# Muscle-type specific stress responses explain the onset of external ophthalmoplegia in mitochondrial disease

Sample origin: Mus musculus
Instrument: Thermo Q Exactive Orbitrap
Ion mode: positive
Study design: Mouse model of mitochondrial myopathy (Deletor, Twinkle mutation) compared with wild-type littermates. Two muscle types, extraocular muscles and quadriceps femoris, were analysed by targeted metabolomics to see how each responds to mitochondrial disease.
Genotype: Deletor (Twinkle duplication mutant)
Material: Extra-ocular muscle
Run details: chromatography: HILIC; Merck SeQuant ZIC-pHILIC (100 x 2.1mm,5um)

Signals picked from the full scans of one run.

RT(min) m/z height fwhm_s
11.54 61.040 5.8e5 41
11.54 222.112 2.4e5 417
11.54 432.220 2.1e5 12
11.54 213.094 1.9e5 26
11.54 200.103 1.6e5 15
11.54 324.059 1.4e5 11
11.54 419.315 1.4e5 20
11.54 168.069 1.4e5 12
11.54 248.032 1.1e5 9
11.54 626.119 1.1e5 11
11.54 89.079 1.0e5 19
11.54 214.180 9.3e4 64
11.54 158.118 9.3e4 27
11.54 347.025 9.0e4 5
11.54 216.123 8.5e4 36
11.54 234.025 8.1e4 6
11.56 246.156 6.1e5 13
11.56 260.053 5.1e5 11
11.56 116.071 4.7e5 29
11.56 327.008 4.3e5 396
11.56 191.066 2.9e5 11
11.56 133.097 2.7e5 12
11.56 158.092 1.9e5 9
11.56 193.134 1.8e5 21
11.56 371.315 1.7e5 29
11.56 518.219 9.5e4 6
11.56 114.055 9.2e4 18
11.56 387.190 9.0e4 8
11.58 70.065 8.5e5 13
11.58 177.100 7.0e5 13
11.58 113.071 4.7e5 13
11.58 60.045 2.7e5 13
11.58 381.079 2.2e5 15
11.58 115.087 2.1e5 12
11.58 163.060 2.0e5 25
11.58 487.116 1.7e5 11
11.58 118.082 1.6e5 17
11.58 232.093 1.1e5 13
11.58 343.019 1.0e5 11
11.58 241.031 1.0e5 14
11.58 276.048 9.9e4 8
11.58 273.119 9.5e4 7
11.60 188.032 1.1e6 10
11.60 74.060 5.3e5 42
11.60 176.096 4.9e5 12
11.60 246.037 3.7e5 9
11.60 212.032 3.4e5 12
11.60 262.103 2.5e5 12
11.60 160.074 1.7e5 8
11.60 146.081 1.6e5 55
11.60 176.116 1.5e5 8
11.60 332.156 1.4e5 8
11.60 141.066 1.1e5 14
11.60 256.165 1.1e5 40
11.60 176.165 1.1e5 10
11.60 291.005 1.0e5 8
11.60 73.016 9.6e4 9
11.60 299.258 9.3e4 29
11.60 172.133 9.1e4 22
11.60 313.176 8.6e4 27
11.62 176.109 3.9e5 11
11.62 513.122 3.9e5 8
11.62 212.084 2.2e5 23
11.62 130.098 1.6e5 9
11.62 218.984 1.4e5 17
11.62 298.097 1.3e5 13
11.62 401.060 1.2e5 12
11.62 206.042 1.2e5 12
11.62 707.220 1.1e5 6
11.62 107.083 9.3e4 12
11.62 136.076 9.2e4 9
11.64 325.113 1.2e6 20
11.64 342.139 6.1e5 20
11.64 58.065 3.8e5 6
11.64 341.003 3.5e5 8
11.64 192.987 2.4e5 10
11.64 214.099 2.2e5 34
11.64 277.139 1.8e5 8
11.64 620.099 1.1e5 10
11.64 180.138 1.1e5 22
11.64 124.041 8.4e4 25
11.66 519.052 1.3e6 11
11.66 388.181 8.1e5 21
11.66 192.032 5.8e5 19
11.66 270.101 5.1e5 13
11.66 97.028 4.0e5 5
11.66 255.064 2.9e5 12
11.66 145.050 1.8e5 22
11.66 521.068 1.8e5 13
11.66 176.067 9.6e4 10
11.68 168.044 2.1e6 13
11.68 88.076 1.6e6 29
11.68 136.022 4.4e5 112
11.68 223.119 3.6e5 9
11.68 164.107 2.3e5 23
11.68 215.094 1.5e5 21
11.68 160.097 1.1e5 28
11.68 516.091 1.1e5 7
11.68 131.162 8.9e4 10
11.70 235.092 5.5e5 9
11.70 524.150 3.4e5 11
11.70 101.035 2.3e5 9
11.70 224.103 1.9e5 11
11.70 85.028 1.8e5 21
11.70 454.097 1.2e5 8
11.70 125.038 1.2e5 30
11.70 324.129 1.0e5 19
11.70 127.039 1.0e5 15
11.72 349.026 2.8e5 8
11.72 424.086 1.6e5 9
11.72 541.034 1.5e5 13
11.72 589.176 1.3e5 5
11.72 560.142 1.3e5 12
11.72 306.264 1.2e5 28
11.72 191.111 1.1e5 32
11.72 200.165 9.2e4 32
11.74 452.117 3.2e5 13
11.74 713.151 1.3e5 13
11.74 272.089 1.2e5 15
11.74 138.030 8.3e4 12
11.74 152.055 8.0e4 7
11.76 97.028 1.1e6 12
11.76 691.170 9.7e5 12
11.76 60.081 7.0e5 19
11.76 138.043 5.6e5 12
11.76 428.027 3.8e5 11
11.76 412.050 2.6e5 13
11.76 366.080 2.5e5 11
11.76 230.042 2.0e5 16
11.76 720.086 1.7e5 12
11.76 178.072 1.3e5 9
11.76 119.058 9.4e4 14
11.76 60.064 8.9e4 57
11.78 248.053 5.9e5 20
11.78 241.049 4.7e5 13
11.78 77.454 2.8e5 9
11.78 87.262 2.0e5 11
11.78 97.027 2.0e5 12
11.78 427.031 1.7e5 13
11.78 77.453 9.6e4 12
11.78 89.060 9.2e4 21
11.80 232.129 1.6e6 11
11.80 231.026 1.3e6 13
11.80 579.073 8.7e5 9
11.80 394.112 7.6e5 12
11.80 233.067 5.9e5 12
11.80 387.010 3.3e5 12
11.80 158.147 2.2e5 6
11.80 215.103 1.9e5 11
11.80 119.035 1.8e5 13
11.80 146.027 1.2e5 20
11.80 141.051 9.7e4 30
11.82 59.061 2.2e6 11
11.82 719.083 5.1e5 12
11.82 349.072 4.8e5 15
11.82 338.076 4.0e5 8
11.82 158.160 2.5e5 9
11.82 89.115 1.9e5 18
11.82 284.197 1.7e5 46
11.82 504.123 1.6e5 13
11.82 180.044 1.5e5 40
11.82 233.042 1.0e5 9
11.82 119.083 8.7e4 33
11.82 199.181 8.6e4 30
11.82 168.069 8.3e4 30
11.84 64.016 8.8e5 8
11.84 58.065 5.5e5 15
11.84 62.982 1.8e5 5
11.84 257.153 1.8e5 48
11.84 198.076 1.1e5 8
11.86 490.074 8.7e5 8
11.86 247.129 2.7e5 11
11.86 260.135 2.0e5 13
11.86 118.091 1.5e5 43
11.86 601.055 1.3e5 12
11.86 160.158 1.0e5 34
11.86 741.064 8.6e4 11
11.87 512.056 2.4e5 8
11.87 167.107 1.3e5 40
11.87 394.022 1.2e5 13
11.89 172.072 9.8e4 16
11.89 180.087 8.5e4 15
11.91 324.059 5.4e5 14
11.91 303.178 3.3e5 19
11.91 198.085 2.7e5 9
11.91 256.049 1.4e5 12
11.91 346.041 1.4e5 20
11.91 290.146 1.3e5 11
11.91 491.076 1.1e5 8
11.91 534.037 9.5e4 6
11.91 347.229 9.2e4 7
11.93 164.008 1.1e6 14
11.93 393.018 9.0e5 15
11.93 253.008 8.5e5 18
11.93 213.016 4.3e5 13
11.93 61.040 3.9e5 6
11.93 81.045 3.6e5 21
11.93 219.098 2.2e5 13
11.93 250.093 2.1e5 14
11.93 415.000 2.0e5 11
